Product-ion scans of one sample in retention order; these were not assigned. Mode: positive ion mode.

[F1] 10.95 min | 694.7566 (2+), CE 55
# m/z,norm. int.
178.078,54
179.086,100
180.089,10
202.812,4
211.076,5
228.102,3
229.086,4
254.082,4
272.092,25
273.040,5
290.102,4
295.108,4
339.135,4

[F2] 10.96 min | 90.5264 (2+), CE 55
# m/z,norm. int.
65.039,21
65.754,13
68.369,12
68.456,14
72.938,26
74.253,15
77.329,12
87.005,46
88.121,12
92.686,12
98.513,15
108.959,12
113.699,12
113.964,100
115.964,30
116.972,18
131.975,41
154.989,16

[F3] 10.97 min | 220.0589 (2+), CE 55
# m/z,norm. int.
91.055,16
105.070,14
148.008,4
149.005,10
165.000,15
165.070,9
178.078,61
179.086,100
180.089,18
180.995,6
192.033,19
194.027,5
203.144,7
203.158,4
210.044,8
304.869,4

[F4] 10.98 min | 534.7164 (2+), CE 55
# m/z,norm. int.
149.028,6
167.038,13
176.038,3
178.054,27
178.078,57
179.086,100
180.089,12
192.033,3
196.065,8
241.054,8
273.044,8
344.132,8

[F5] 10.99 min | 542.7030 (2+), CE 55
# m/z,norm. int.
165.000,4
165.070,4
165.971,3
178.078,69
179.086,100
180.089,13
183.982,4
192.982,3
194.026,7
202.154,4
211.977,8
232.112,7
239.015,6
246.128,9
247.135,4
313.067,4
342.094,7

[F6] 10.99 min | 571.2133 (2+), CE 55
# m/z,norm. int.
178.078,47
179.086,100
180.089,11
211.076,3
226.086,4
228.102,6
229.086,4
272.092,15
290.102,6
321.123,4
339.134,6

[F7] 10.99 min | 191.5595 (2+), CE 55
# m/z,norm. int.
56.966,24
84.081,11
91.055,11
105.070,9
105.963,6
133.065,5
133.101,10
149.028,10
167.038,22
169.017,8
169.065,18
175.112,5
176.039,7
178.054,16
178.078,100
179.086,85
180.089,14
187.028,6

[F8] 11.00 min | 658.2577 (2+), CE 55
# m/z,norm. int.
105.070,16
178.078,50
179.086,100
180.089,12
185.060,4
186.044,4
202.039,5
203.071,4
204.054,4
229.050,19
247.060,19
252.066,4
255.029,4
273.040,9
304.866,3
433.106,3

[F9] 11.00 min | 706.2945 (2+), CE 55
# m/z,norm. int.
149.028,6
167.038,10
176.038,3
178.054,29
178.078,58
179.086,100
180.089,11
196.065,8
241.054,7
273.043,7
344.132,11

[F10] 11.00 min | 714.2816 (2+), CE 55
# m/z,norm. int.
165.000,5
165.070,4
178.078,73
179.086,100
180.089,15
183.982,4
194.026,7
211.977,9
239.016,5
313.067,4
342.094,12

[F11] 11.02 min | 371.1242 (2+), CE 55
# m/z,norm. int.
57.071,7
67.055,9
69.071,7
81.071,16
83.086,6
84.081,15
85.085,6
93.070,5
95.086,14
109.102,6
123.117,6
165.070,5
178.078,54
179.086,100
180.089,74
181.093,7
211.977,5
304.869,12

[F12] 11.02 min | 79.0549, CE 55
# m/z,norm. int.
50.674,2
51.024,4
53.003,3
53.039,22
54.336,3
54.337,3
56.344,2
58.510,3
62.717,3
63.017,3
65.619,3
77.039,15
79.055,100

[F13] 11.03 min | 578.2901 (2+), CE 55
# m/z,norm. int.
105.070,17
128.002,5
146.013,4
157.029,4
169.029,5
178.078,40
179.086,100
180.089,15
187.039,10
199.039,4
213.018,11
231.029,17
254.046,4

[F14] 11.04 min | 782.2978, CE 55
# m/z,norm. int.
127.086,4
155.118,4
178.078,63
179.086,100
180.089,13
180.147,3
249.169,24
273.041,4
275.148,7
279.179,15
305.159,3
402.217,4
456.425,3
471.237,18

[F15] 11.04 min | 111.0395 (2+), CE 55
# m/z,norm. int.
53.721,9
55.055,10
68.050,12
69.045,10
69.071,11
70.013,9
70.066,61
70.943,17
77.280,9
83.061,100
88.005,22
93.045,47
94.066,9
95.061,10
97.010,25
99.513,16
115.965,13
202.904,45

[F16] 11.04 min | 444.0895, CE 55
# m/z,norm. int.
105.070,3
165.070,11
178.078,68
179.086,100
180.089,10
239.016,3
304.869,8

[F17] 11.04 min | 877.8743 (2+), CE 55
# m/z,norm. int.
149.028,6
167.038,9
178.054,34
178.078,55
179.086,100
180.089,14
196.065,9
241.054,6
273.044,7
344.133,15

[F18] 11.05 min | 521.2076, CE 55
# m/z,norm. int.
95.050,100
178.078,33
179.086,63
180.089,5

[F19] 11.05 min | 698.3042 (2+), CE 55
# m/z,norm. int.
162.077,7
178.078,54
179.086,100
180.088,16

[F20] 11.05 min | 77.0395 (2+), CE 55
# m/z,norm. int.
50.016,30
51.024,100
53.039,10
56.528,8
56.573,9
58.601,8
65.733,10
66.708,7
77.039,57
80.373,6
84.446,7
95.050,87
100.949,7
105.045,20
114.144,7
124.272,6
127.614,9
132.924,6

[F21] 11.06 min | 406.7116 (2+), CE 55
# m/z,norm. int.
56.966,4
86.097,4
105.070,16
116.002,4
128.002,6
134.013,4
146.013,3
157.029,3
165.070,3
169.029,4
178.078,46
179.086,100
180.089,12
185.071,7
187.039,8
207.774,3
213.019,11
231.029,12

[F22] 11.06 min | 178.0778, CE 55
# m/z,norm. int.
152.062,1
176.062,1
178.078,100

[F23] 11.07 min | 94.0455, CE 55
# m/z,norm. int.
53.039,58
67.055,100
71.030,63
74.096,26
77.039,32
80.035,32
91.055,82

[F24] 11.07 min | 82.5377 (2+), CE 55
# m/z,norm. int.
55.055,32
56.050,100
56.966,49
65.476,5
67.043,5
67.511,7
71.023,5
71.030,12
74.102,6
77.633,5
78.783,5
80.035,6
80.688,5
80.714,5
88.232,6
100.025,7
101.452,5
126.516,5

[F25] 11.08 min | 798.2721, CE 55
# m/z,norm. int.
90.017,6
117.906,7
119.055,7
119.065,7
147.027,7
169.106,7
178.078,64
179.086,100
180.088,14
189.072,11
206.766,16
272.092,8
304.867,11
330.786,7
351.815,7
360.857,7
540.130,8

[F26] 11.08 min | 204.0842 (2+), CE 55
# m/z,norm. int.
56.966,7
72.938,12
77.009,29
91.055,18
93.070,6
95.020,11
100.025,6
113.964,28
118.065,6
131.974,13
144.081,11
146.060,15
149.023,20
161.096,8
178.078,67
179.086,100
180.089,21
189.115,7

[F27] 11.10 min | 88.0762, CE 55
# m/z,norm. int.
64.011,1
70.066,1
88.076,100

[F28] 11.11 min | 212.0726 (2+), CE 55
# m/z,norm. int.
56.966,19
149.028,14
167.038,21
169.017,4
176.039,5
178.054,21
178.078,58
179.086,100
180.089,15
187.028,3
192.033,4
196.065,6
202.585,3

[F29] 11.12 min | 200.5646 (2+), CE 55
# m/z,norm. int.
56.966,8
72.938,8
77.645,5
91.055,22
105.070,16
131.974,16
149.005,13
165.000,11
165.070,11
166.075,5
167.038,5
178.078,100
178.979,6
179.086,95
180.089,21
204.559,19
304.867,12
349.648,5

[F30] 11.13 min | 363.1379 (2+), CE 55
# m/z,norm. int.
56.966,8
149.028,11
167.038,16
176.039,4
178.054,26
178.078,79
179.086,100
180.089,12
196.065,8
241.054,9
255.033,4
259.065,3
273.043,11
344.132,4

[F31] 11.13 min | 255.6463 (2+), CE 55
# m/z,norm. int.
55.055,78
56.966,78
57.071,74
69.071,100
81.070,72
83.086,34
93.070,31
95.086,87
97.102,34
109.102,26
121.101,38
157.028,32
167.625,27
179.086,43
207.997,58
237.327,29
244.138,31
304.873,26

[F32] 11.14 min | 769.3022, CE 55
# m/z,norm. int.
56.966,18
60.893,7
157.003,6
177.023,19
178.078,54
179.086,100
195.033,6
215.050,5
220.029,7
223.027,6
223.043,6
241.054,23
255.033,9
259.065,6
273.043,31
432.104,6
598.471,6
645.750,7

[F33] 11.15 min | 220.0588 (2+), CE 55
# m/z,norm. int.
91.055,15
91.058,4
105.070,14
149.005,10
165.000,13
165.070,10
166.980,3
177.128,4
178.078,66
179.086,100
180.089,16
180.995,7
192.034,13
194.027,5
203.143,6
210.044,4

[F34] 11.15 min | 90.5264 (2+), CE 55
# m/z,norm. int.
62.025,8
65.039,14
72.938,25
77.124,7
87.005,35
88.005,19
96.010,8
97.010,10
98.008,8
98.513,14
113.964,100
114.964,8
115.965,40
116.972,24
117.960,10
131.975,34
133.975,12
154.991,16

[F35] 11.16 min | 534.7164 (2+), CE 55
# m/z,norm. int.
149.028,5
167.038,10
178.054,25
178.078,55
179.086,100
180.089,17
196.065,8
241.054,7
273.044,8
344.132,7

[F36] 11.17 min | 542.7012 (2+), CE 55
# m/z,norm. int.
165.000,3
165.070,3
165.971,3
178.078,64
179.086,100
180.089,13
183.982,3
194.026,5
194.049,3
211.977,8
239.015,4
342.094,6

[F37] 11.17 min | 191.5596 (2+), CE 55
# m/z,norm. int.
56.966,27
91.055,8
105.070,7
133.065,5
133.101,6
149.027,14
165.070,8
167.038,24
169.017,7
169.065,5
176.039,5
178.054,13
178.078,100
179.086,97
180.089,14
187.028,6
189.070,3
196.065,4

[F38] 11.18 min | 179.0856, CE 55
# m/z,norm. int.
177.070,3
179.086,100

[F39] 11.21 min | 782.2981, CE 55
# m/z,norm. int.
70.066,5
70.918,5
73.954,5
128.002,9
146.013,5
178.078,44
179.086,100
180.089,12
204.138,7
204.149,10
231.030,6
249.169,14
275.149,8
279.180,7
304.865,13
471.238,17
486.687,5
664.069,5

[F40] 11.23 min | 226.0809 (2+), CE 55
# m/z,norm. int.
55.055,26
57.071,42
67.055,21
69.071,26
71.086,23
81.071,38
83.086,18
84.960,13
95.086,44
105.034,13
109.102,18
134.097,16
178.078,49
179.086,100
180.089,21
202.903,58
241.016,13
304.864,20

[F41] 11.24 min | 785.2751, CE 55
# m/z,norm. int.
110.072,11
122.884,5
165.070,27
178.078,50
179.086,100
180.089,17
239.016,9
241.241,5
268.990,11
273.043,6
312.211,6
318.331,7
374.707,5
448.782,5
612.889,6
620.808,6
761.927,6

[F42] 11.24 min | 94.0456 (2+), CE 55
# m/z,norm. int.
50.329,17
53.039,46
58.141,16
67.055,100
68.213,29
68.260,20
68.603,18
71.030,57
71.119,22
71.129,20
74.024,17
76.272,18
77.039,30
77.632,18
83.264,22
83.537,18
91.055,49
105.045,39

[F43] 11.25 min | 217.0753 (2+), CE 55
# m/z,norm. int.
56.966,25
72.938,5
91.055,26
105.034,7
105.070,6
119.086,6
138.995,20
149.005,9
158.049,6
160.065,5
165.000,13
165.070,4
166.979,4
178.078,52
179.086,100
180.089,16
180.995,8
188.060,10

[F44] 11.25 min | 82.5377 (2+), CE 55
# m/z,norm. int.
55.055,24
56.050,100
56.966,26
67.511,7
68.316,3
71.030,8
84.338,3
111.018,3

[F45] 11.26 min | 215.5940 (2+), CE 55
# m/z,norm. int.
56.966,16
158.049,5
160.065,11
162.080,5
178.078,44
179.086,100
180.089,14
205.211,3
206.070,20
224.081,6
229.086,3

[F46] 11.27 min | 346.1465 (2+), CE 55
# m/z,norm. int.
56.966,5
81.070,4
105.070,5
149.027,3
167.038,5
177.070,3
178.054,7
178.078,73
179.086,100
180.089,20
206.071,3
241.054,15
253.054,4
255.033,4
259.064,4
273.044,14

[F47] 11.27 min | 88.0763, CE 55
# m/z,norm. int.
70.066,2
88.076,100

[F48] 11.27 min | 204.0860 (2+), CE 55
# m/z,norm. int.
56.966,12
72.938,22
77.009,24
90.948,13
91.055,20
95.020,14
113.964,62
118.065,21
131.975,27
144.081,15
146.060,39
149.024,35
154.991,13
178.078,76
179.086,100
180.089,15
188.071,12
304.874,43

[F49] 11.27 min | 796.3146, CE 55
# m/z,norm. int.
55.928,4
57.021,4
74.044,5
118.913,5
127.087,6
132.951,4
165.070,10
178.078,50
179.086,100
180.089,12
205.053,17
239.016,5
304.873,14
399.391,5
554.884,5

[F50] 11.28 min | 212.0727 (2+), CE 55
# m/z,norm. int.
56.966,18
149.028,10
167.038,22
169.017,4
176.038,3
178.054,19
178.078,57
179.086,100
180.089,14
187.028,4
192.033,3
196.065,8

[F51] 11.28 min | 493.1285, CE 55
# m/z,norm. int.
153.018,6
178.078,85
179.086,100
180.089,8
215.071,5
243.065,3
271.060,22

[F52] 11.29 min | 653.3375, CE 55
# m/z,norm. int.
96.092,3
105.070,19
132.102,4
174.043,3
178.078,56
179.086,100
180.089,6
304.876,19

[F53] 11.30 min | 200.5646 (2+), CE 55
# m/z,norm. int.
56.966,11
72.938,7
86.097,8
91.055,22
105.070,11
115.980,8
131.974,41
149.005,9
149.985,15
165.000,12
165.070,8
173.001,10
178.078,100
179.086,76
180.089,14
192.033,8
204.560,19
304.878,12

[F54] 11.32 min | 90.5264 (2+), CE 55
# m/z,norm. int.
56.966,8
65.039,9
71.116,5
72.938,22
87.005,32
88.005,16
96.010,7
98.513,12
99.513,7
108.959,7
113.964,100
115.965,44
116.972,15
117.960,7
131.974,29
133.975,6
150.322,6
154.990,9

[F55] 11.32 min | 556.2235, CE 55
# m/z,norm. int.
95.061,11
112.087,4
178.078,56
179.086,100
180.089,7

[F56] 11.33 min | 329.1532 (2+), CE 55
# m/z,norm. int.
56.966,5
57.034,4
69.071,5
76.040,6
81.071,4
83.086,4
95.086,4
129.019,8
160.065,4
178.078,72
179.086,100
180.089,13
206.069,6
241.054,13
253.054,4
255.033,5
259.064,4
273.044,15

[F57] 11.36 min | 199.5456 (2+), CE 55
# m/z,norm. int.
55.055,10
67.055,7
74.097,22
83.086,11
91.055,32
95.086,8
100.076,9
105.070,13
149.005,14
165.000,15
165.070,12
178.078,100
179.086,98
180.089,14
180.995,11
204.168,9
204.180,13
304.872,18

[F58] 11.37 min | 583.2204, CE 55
# m/z,norm. int.
101.067,7
165.070,7
178.078,60
179.086,100
180.089,9
304.866,8
535.511,9

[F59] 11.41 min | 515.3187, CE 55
# m/z,norm. int.
56.966,7
57.071,26
71.092,7
131.002,9
149.012,6
165.138,7
178.078,51
179.086,100
180.089,19
197.037,59
202.905,41
207.081,8
215.047,10
271.193,6
291.079,54
304.874,29
333.249,7
347.141,13

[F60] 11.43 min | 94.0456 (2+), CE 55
# m/z,norm. int.
53.039,29
55.055,16
67.055,100
68.102,13
68.174,14
68.648,14
71.026,13
71.030,37
74.100,13
77.089,12
84.201,13
85.160,11
90.166,11
91.055,48
105.045,20
110.062,11
121.966,12
156.986,13

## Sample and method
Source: Bacteroides fragilis
Mass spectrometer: Thermo Q-Exactive HF
Strain: ATCC 25285
Time: 24 h
Treatment: 13C-labelled inulin tracer
Method: Fmoc-derivatization-LC-HRMS
Material: microbial cells
Data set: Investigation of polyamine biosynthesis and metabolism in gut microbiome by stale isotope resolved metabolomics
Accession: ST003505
